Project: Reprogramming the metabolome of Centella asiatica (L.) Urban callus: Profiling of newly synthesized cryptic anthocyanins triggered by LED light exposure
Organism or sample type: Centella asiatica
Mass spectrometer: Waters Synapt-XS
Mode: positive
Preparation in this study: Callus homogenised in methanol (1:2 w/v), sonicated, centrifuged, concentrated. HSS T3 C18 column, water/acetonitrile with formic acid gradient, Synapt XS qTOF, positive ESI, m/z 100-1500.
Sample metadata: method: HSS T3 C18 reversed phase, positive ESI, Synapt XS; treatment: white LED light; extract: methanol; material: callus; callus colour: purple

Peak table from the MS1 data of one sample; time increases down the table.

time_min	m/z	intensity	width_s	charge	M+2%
4.53	251.083	2.1e2	2	-	-
4.53	764.285	2.0e2	7	-	-
4.53	322.094	1.8e2	2	-	-
4.53	928.290	4.7e2	1	-	-
4.53	229.128	3.2e2	4	-	-
4.54	315.100	4.2e2	9	-	-
4.54	600.241	2.9e2	5	2	-
4.54	515.174	2.1e2	5	-	-
4.54	538.190	4.9e2	2	-	-
4.54	507.188	4.0e2	4	-	-
4.54	214.061	3.6e2	7	-	-
4.54	181.067	2.6e2	4	-	-
4.54	253.093	2.4e2	4	-	-
4.54	293.087	1.9e2	4	-	-
4.54	510.135	1.8e2	2	-	-
4.54	426.238	2.1e2	4	-	-
4.54	295.120	2.0e2	2	-	-
4.54	322.086	1.8e2	2	-	-
4.55	340.101	5.0e2	2	-	-
4.55	454.241	4.3e2	2	-	-
4.55	145.062	2.8e2	9	-	-
4.55	274.089	2.1e2	5	-	-
4.55	311.103	1.8e2	4	-	-
4.55	375.126	5.0e2	5	-	-
4.55	545.220	4.6e2	3	-	-
4.55	908.333	3.8e2	12	-	-
4.55	545.199	3.6e2	2	-	-
4.55	643.174	2.9e2	6	1	-
4.55	908.366	2.7e2	3	-	-
4.55	938.292	2.4e2	2	1	-
4.55	109.038	2.4e2	3	-	-
4.55	297.085	2.0e2	3	-	-
4.55	189.058	5.5e2	6	-	-
4.55	507.176	5.2e2	4	-	-
4.55	489.171	4.3e2	6	-	-
4.56	159.043	5.7e2	10	-	-
4.56	435.152	5.0e2	5	-	-
4.56	454.232	3.0e2	1	-	-
4.56	412.217	3.0e2	9	-	-
4.56	527.193	2.9e2	5	-	-
4.56	612.251	2.7e2	1	-	-
4.56	280.127	2.2e2	2	-	-
4.56	926.319	1.9e2	1	-	-
4.56	538.181	4.7e2	2	1	-
4.56	251.085	2.8e2	3	-	-
4.57	937.263	3.2e2	1	-	-
4.57	755.287	2.7e2	3	-	-
4.57	145.060	2.6e2	4	-	-
4.57	929.287	2.4e2	3	-	-
4.57	458.170	2.2e2	2	-	-
4.57	355.168	1.8e2	3	-	-
4.57	545.212	4.1e2	3	-	-
4.57	612.225	3.1e2	3	-	-
4.57	334.088	2.0e2	2	-	-
4.57	938.310	2.4e2	3	-	-
4.57	755.306	2.1e2	3	2	-
4.57	909.326	2.0e2	11	-	-
4.58	247.151	3.6e2	6	-	-
4.58	341.194	3.3e2	10	-	-
4.58	657.202	2.7e2	9	1	-
4.58	426.235	2.1e2	10	-	-
4.58	458.180	2.1e2	6	-	-
4.58	609.738	1.8e2	3	-	-
4.58	274.085	1.8e2	2	-	-
4.58	463.143	4.1e2	7	-	-
4.58	600.233	2.8e2	2	2	-
4.58	208.076	1.9e2	2	-	-
4.59	928.279	4.7e2	6	-	-
4.59	616.215	4.3e2	4	-	-
4.59	618.210	2.4e2	1	2	-
4.59	357.248	5.8e2	3	-	-
4.59	233.078	3.7e2	7	-	-
4.59	251.088	2.0e2	2	-	-
4.59	937.294	5.4e2	12	-	-
4.59	443.175	4.3e2	1	-	-
4.59	266.112	2.3e2	6	-	-
4.60	600.241	2.9e2	7	1	-
4.60	538.199	2.5e2	2	-	-
4.60	444.164	2.5e2	4	-	-
4.60	393.110	2.2e2	3	-	-
4.60	929.320	2.2e2	6	-	-
4.60	435.145	2.7e2	3	-	-
4.61	606.281	2.3e2	3	-	-
4.61	389.070	2.2e2	2	-	-
4.61	507.194	1.9e2	2	-	-
4.61	613.237	2.2e2	3	-	-
4.61	471.158	2.0e2	2	-	-
4.62	470.152	4.6e2	11	2	-
4.62	384.188	3.6e2	3	-	-
4.62	908.346	3.6e2	6	-	-
4.62	643.160	2.9e2	3	-	-
4.62	617.707	2.2e2	3	-	-
4.62	510.143	1.8e2	13	-	-
4.62	574.223	1.8e2	3	-	-
4.62	461.670	5.2e2	4	-	-
4.62	443.182	5.1e2	1	1	-
4.62	510.148	1.8e2	3	-	-
4.63	187.559	3.1e2	5	-	-
4.63	929.303	2.7e2	3	-	-
4.63	926.290	2.0e2	3	-	-
4.63	616.207	3.4e2	2	-	-
4.63	341.195	2.4e2	2	-	-
4.63	357.250	1.9e2	1	-	-
4.63	538.178	3.0e2	3	-	-
4.63	461.680	1.9e2	2	-	-
4.64	266.114	2.2e2	3	-	-
4.64	470.650	2.0e2	8	-	-
4.64	414.271	1.9e2	3	-	-
4.64	162.073	4.4e2	9	-	-
4.64	453.172	3.7e2	8	-	-
4.64	334.096	3.3e2	4	-	-
4.64	461.664	3.2e2	10	-	-
4.64	340.101	3.1e2	3	-	-
4.64	612.252	3.0e2	1	-	-
4.64	454.171	1.9e2	4	-	-
4.65	444.128	5.8e2	5	-	-
4.65	928.279	4.7e2	6	-	-
4.65	435.152	2.9e2	3	-	-
4.65	471.149	2.5e2	10	-	-
4.65	253.094	2.0e2	4	-	-
4.65	393.122	1.8e2	1	-	-
4.65	221.141	3.5e2	7	-	-
4.65	755.787	2.3e2	7	-	-
4.65	208.071	2.2e2	2	-	-
4.65	354.168	2.1e2	5	-	-
4.65	359.116	1.8e2	4	-	-
4.65	538.190	2.7e2	4	-	-
4.65	527.197	2.3e2	2	-	-
4.65	523.258	1.8e2	3	-	-
4.66	642.168	5.7e2	10	1	20
4.66	908.317	3.5e2	6	-	-
4.66	929.272	3.2e2	5	-	-
4.66	908.355	3.1e2	6	-	-
4.66	334.090	2.6e2	5	-	-
4.66	489.166	2.5e2	5	-	-
4.66	464.172	1.8e2	2	-	-
4.66	358.122	5.1e2	1	-	-
4.66	384.182	2.9e2	4	-	-
4.66	214.063	2.8e2	4	-	-
4.66	755.281	2.5e2	3	-	-
4.66	600.740	2.2e2	4	-	-
4.66	393.113	2.1e2	2	-	-
4.66	627.205	2.0e2	6	-	-
4.66	251.089	1.9e2	3	-	-
4.67	616.217	3.8e2	4	-	-
4.67	617.716	2.1e2	5	-	-
4.67	937.308	4.3e2	3	-	-
4.67	612.231	3.3e2	4	-	-
4.67	590.247	2.7e2	2	-	-
4.67	633.175	2.2e2	2	-	-
4.67	538.180	2.2e2	2	-	-
4.67	464.182	1.8e2	2	-	-
4.67	929.292	3.2e2	3	-	-
4.67	389.076	2.8e2	4	-	-
4.67	545.199	1.8e2	2	-	-
4.68	609.229	5.2e2	12	1	-
4.68	617.213	4.8e2	14	1	-
4.68	755.293	2.5e2	5	2	-
4.68	929.307	2.5e2	2	1	-
4.68	617.726	2.3e2	3	1	-
4.68	527.203	2.0e2	3	-	-
4.68	926.306	1.8e2	2	-	-
4.68	341.196	1.8e2	2	-	-
4.68	214.058	2.8e2	3	-	-
4.68	266.113	2.0e2	3	-	-
4.68	291.112	2.6e2	3	-	-
4.68	633.164	2.1e2	5	-	-
4.69	291.117	2.0e2	2	-	-
4.69	469.153	3.3e2	3	-	-
4.69	453.177	3.1e2	3	-	-
4.69	618.217	1.9e2	2	-	-
4.70	443.183	4.3e2	3	-	-
4.70	612.240	4.0e2	2	-	-
4.70	233.076	2.4e2	3	-	-
4.70	470.663	1.8e2	2	-	-
4.70	616.722	2.4e2	1	-	-
4.70	444.176	2.4e2	5	-	-
4.71	443.176	2.8e2	3	-	-
4.72	393.113	1.8e2	2	-	-
4.73	612.242	3.5e2	2	1	-
4.73	389.075	4.6e2	9	-	-
4.73	643.180	2.3e2	3	-	-
4.73	461.174	5.5e2	2	-	-
4.75	461.135	5.2e2	3	-	-
4.75	314.102	3.3e2	3	-	-
4.75	319.114	2.3e2	6	-	-
4.75	643.167	2.0e2	2	-	-
4.75	158.108	1.8e2	3	-	-
4.75	356.183	4.6e2	4	-	-
4.75	250.089	2.1e2	2	-	-
4.75	470.167	1.8e2	1	-	-
4.76	178.067	5.3e2	3	-	-
4.76	612.226	1.9e2	3	-	-
4.76	242.210	3.0e2	4	-	-
4.76	936.288	2.8e2	2	-	-
4.76	224.149	2.9e2	8	-	-
4.76	443.126	2.4e2	1	-	-
4.76	354.314	1.8e2	7	-	-
4.78	461.667	1.9e2	1	-	-
4.78	642.179	1.9e2	7	-	-
4.79	187.558	3.2e2	7	-	-
4.79	461.129	1.9e2	3	-	-
4.80	543.226	3.0e2	3	-	-
4.80	608.240	2.3e2	2	-	-
4.81	227.124	4.2e2	5	-	-
4.81	187.142	2.3e2	6	-	-
4.81	213.143	4.0e2	5	-	-
4.81	171.163	3.3e2	6	-	-
4.82	201.142	4.8e2	5	-	-
4.82	340.184	2.4e2	4	-	-
4.82	194.136	2.3e2	13	-	-
4.82	461.159	2.0e2	3	-	-
4.82	203.158	1.8e2	4	-	-
4.83	171.166	2.7e2	8	-	-
4.84	224.147	2.8e2	6	-	-
4.84	290.119	2.1e2	2	-	-
4.85	242.208	3.5e2	6	-	-
4.85	178.066	3.2e2	3	-	-
4.86	611.223	2.8e2	2	-	-
4.86	440.251	2.7e2	1	-	-
4.88	611.235	2.4e2	2	-	-
4.90	208.075	2.3e2	4	-	-
4.90	314.163	1.9e2	3	-	-
4.91	611.225	2.2e2	3	-	-
4.91	191.011	2.4e2	8	-	-
4.93	176.089	2.6e2	2	-	-
4.95	158.017	2.6e2	5	-	-
4.96	191.008	2.2e2	3	-	-
4.96	358.254	1.9e2	1	-	-
4.97	187.143	2.1e2	5	-	-
4.97	277.116	2.6e2	10	-	-
4.98	313.155	3.7e2	2	-	-
4.98	280.122	3.1e2	11	-	-
4.99	313.165	2.9e2	2	-	-
4.99	191.013	1.9e2	1	-	-
5.01	308.196	1.8e2	2	-	-
5.02	361.143	4.9e2	8	-	-
5.02	247.151	4.0e2	6	-	-
5.02	279.181	2.2e2	3	-	-
5.03	229.137	2.2e2	3	-	-
5.03	231.069	4.1e2	3	-	-
5.03	325.180	1.8e2	1	-	-
5.04	224.151	2.8e2	3	-	-
5.04	313.158	2.3e2	2	-	-
5.05	199.196	1.8e2	3	-	-
5.06	354.320	1.8e2	2	-	-
5.06	313.162	2.3e2	1	-	-
5.06	183.002	2.1e2	6	-	-
5.07	158.976	4.1e2	48	-	-
5.08	231.072	3.5e2	5	-	-
5.08	325.175	1.9e2	3	-	-
5.09	313.158	2.2e2	4	-	-
5.09	187.143	2.2e2	7	-	-
5.09	174.143	1.8e2	6	-	-
5.09	171.164	3.0e2	14	-	-
5.10	361.142	1.8e2	3	-	-
5.13	158.017	3.5e2	20	-	-
5.15	224.148	3.4e2	28	-	-
5.15	280.118	3.9e2	5	-	-
5.16	266.136	2.2e2	3	-	-
5.17	200.006	3.9e2	31	-	-
5.18	224.151	2.2e2	1	-	-
5.18	460.230	2.1e2	3	-	-
5.18	171.165	2.9e2	21	-	-
5.18	191.011	2.5e2	22	-	-
5.18	385.254	5.0e2	2	1	-
5.20	211.126	2.5e2	5	-	-
5.20	194.136	3.1e2	13	-	-
5.20	280.122	2.8e2	3	-	-
5.21	174.144	1.9e2	5	-	-
5.23	499.237	4.3e2	6	-	-
5.23	385.254	3.1e2	3	-	-
5.23	409.219	2.3e2	1	-	-
5.24	661.300	1.8e2	4	-	-
5.25	144.094	3.7e2	5	-	-
5.25	565.289	2.4e2	2	-	-
5.25	187.146	2.3e2	1	-	-
5.25	472.195	3.7e2	2	-	-
5.25	159.106	3.0e2	6	-	-
5.26	472.181	5.6e2	5	1	-
5.26	170.076	5.4e2	5	-	-
5.26	146.073	3.6e2	3	-	-
5.26	246.145	3.2e2	4	-	-
5.26	409.225	2.0e2	4	-	-
5.27	207.122	3.1e2	6	-	-
5.27	565.217	3.0e2	3	1	-
5.27	561.271	1.9e2	1	-	-
5.28	227.157	1.8e2	3	-	-
5.29	545.272	2.9e2	2	-	-
5.30	383.091	1.8e2	2	-	-
5.31	541.248	1.9e2	5	-	-
5.31	400.211	2.1e2	1	-	-
5.31	541.260	1.9e2	3	-	-
5.33	209.572	2.1e2	3	-	-
5.33	280.121	3.5e2	14	-	-
5.33	181.100	2.3e2	3	-	-
5.34	358.137	1.9e2	2	-	-
5.34	199.117	1.9e2	1	-	-
5.34	377.118	5.8e2	7	-	-
5.35	363.148	2.1e2	4	-	-
5.35	187.141	2.2e2	3	-	-
5.36	158.015	3.0e2	2	-	-
5.36	285.120	2.3e2	3	-	-
5.36	355.263	1.9e2	2	-	-
5.37	340.161	2.6e2	4	-	-
5.37	354.316	2.0e2	11	-	-
5.38	400.218	4.0e2	7	-	-
5.39	200.006	3.9e2	5	-	-
5.40	357.179	2.1e2	3	-	-
5.40	322.147	2.5e2	2	-	-
5.41	224.151	2.6e2	5	-	-
5.41	382.199	2.0e2	3	-	-
5.42	290.118	2.2e2	3	-	-
5.43	187.144	2.7e2	6	-	-
5.44	359.130	4.8e2	1	1	-
5.44	191.014	2.0e2	1	-	-
5.44	433.192	2.0e2	3	-	-
5.45	311.149	3.6e2	5	-	-
5.45	290.112	3.1e2	7	-	-
5.45	249.079	2.8e2	2	-	-
5.46	194.136	2.5e2	20	-	-
5.47	362.145	3.8e2	4	-	-
5.47	187.141	2.2e2	3	-	-
5.47	270.215	3.7e2	5	-	-
5.48	249.088	3.3e2	3	-	-
5.48	280.125	2.0e2	2	-	-
5.49	336.155	2.9e2	2	-	-
5.49	171.165	2.8e2	4	-	-
5.51	377.115	2.8e2	5	-	-
5.51	180.163	2.5e2	2	-	-
5.51	354.320	2.1e2	8	-	-
5.52	200.007	3.4e2	5	-	-
5.52	187.146	2.0e2	3	-	-
5.52	336.153	1.8e2	1	-	-
5.52	171.162	3.2e2	1	-	-
5.52	377.120	1.9e2	3	-	-
5.54	304.203	2.3e2	4	-	-
5.54	303.138	3.0e2	2	-	-
5.55	329.211	4.4e2	9	-	-
5.56	187.142	2.3e2	3	-	-
5.56	247.188	2.0e2	8	-	-
5.57	247.144	2.6e2	3	-	-
5.58	361.144	4.8e2	1	-	-
5.58	158.110	2.2e2	3	-	-
5.60	247.152	2.4e2	2	-	-
5.61	211.125	3.6e2	4	-	-
5.63	354.316	2.7e2	6	-	-
5.63	367.082	2.7e2	3	-	-
5.64	367.088	3.4e2	4	-	-
5.64	187.144	2.0e2	7	-	-
5.65	194.132	1.8e2	2	-	-
5.66	280.121	3.1e2	13	-	-
5.66	247.188	1.8e2	16	-	-
5.68	230.087	3.0e2	3	-	-
5.68	400.217	4.2e2	3	-	-
5.68	232.073	3.2e2	2	-	-
5.68	384.218	2.4e2	4	-	-
5.68	234.154	4.4e2	3	-	-
5.68	199.116	2.2e2	3	-	-
5.69	230.090	2.8e2	4	-	-
5.69	181.101	2.8e2	4	-	-
5.69	340.171	2.2e2	3	-	-
5.70	340.158	2.6e2	3	-	-
5.70	199.113	2.2e2	3	-	-
5.70	213.056	1.9e2	3	-	-
5.71	408.164	4.7e2	3	-	-
5.72	304.136	4.4e2	3	-	-
5.72	171.165	3.2e2	31	-	-
5.72	228.155	3.0e2	4	-	-
5.73	417.272	3.1e2	4	1	-
5.73	280.119	2.8e2	2	-	-
5.73	358.189	2.0e2	3	-	-
5.74	362.136	3.8e2	1	-	-
5.75	304.142	1.8e2	1	-	-
5.75	362.153	2.6e2	3	-	-
5.75	261.165	2.0e2	1	-	-
5.77	280.122	3.7e2	10	-	-
5.77	187.141	3.1e2	6	-	-
5.77	227.156	2.7e2	1	-	-
5.77	354.314	2.3e2	5	-	-
5.78	229.165	2.1e2	1	-	-
5.78	191.013	2.2e2	2	-	-
5.79	200.007	4.4e2	5	-	-
5.79	194.135	2.7e2	3	-	-
5.79	224.146	2.7e2	3	-	-
5.79	383.092	2.1e2	5	-	-
5.80	191.009	2.5e2	7	-	-
5.80	174.146	2.0e2	5	-	-
5.80	423.213	2.1e2	2	-	-
5.83	279.178	1.8e2	1	-	-
5.83	474.217	2.8e2	3	-	-
5.83	474.227	2.4e2	2	-	-
5.84	398.179	3.6e2	3	-	-
5.84	191.012	2.5e2	5	-	-
5.84	398.186	4.0e2	5	-	-
5.84	229.172	2.3e2	3	-	-
5.84	385.256	2.5e2	3	-	-
5.85	158.975	3.9e2	64	-	-
5.86	354.313	2.1e2	2	-	-
5.86	361.142	2.2e2	3	-	-
